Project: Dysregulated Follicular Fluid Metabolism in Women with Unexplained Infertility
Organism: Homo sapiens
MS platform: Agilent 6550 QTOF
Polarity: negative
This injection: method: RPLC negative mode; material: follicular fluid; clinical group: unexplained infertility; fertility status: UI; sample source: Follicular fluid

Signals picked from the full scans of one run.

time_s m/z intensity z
12 347.884 3.4e2 -
13 178.974 7.3e2 -
13 268.980 5.0e2 -
13 112.920 3.1e2 -
14 216.988 5.6e2 -
15 276.987 6.3e2 -
15 202.799 5.2e2 -
15 256.947 5.0e2 -
15 291.000 3.4e2 -
16 110.907 6.4e2 -
16 256.815 5.1e2 -
16 280.980 4.9e2 -
16 140.952 4.6e2 -
17 242.981 7.8e2 -
17 202.956 5.9e2 -
17 210.838 3.9e2 -
17 274.988 3.7e2 -
17 373.003 3.5e2 -
19 244.982 4.3e2 -
20 262.991 4.8e2 -
20 208.980 4.2e2 -
20 111.005 3.7e2 -
21 256.818 6.5e2 -
21 278.938 4.7e2 -
21 142.989 4.5e2 -
21 407.893 3.6e2 -
22 268.908 6.5e2 -
22 171.011 5.1e2 -
22 148.947 3.2e2 -
23 216.985 6.0e2 -
23 236.894 5.3e2 -
23 212.890 5.2e2 -
23 192.880 5.0e2 -
23 315.829 3.3e2 -
24 312.905 4.9e2 -
24 260.920 4.5e2 -
24 176.914 3.6e2 -
24 286.909 3.4e2 -
24 179.854 3.3e2 -
25 280.933 7.7e2 -
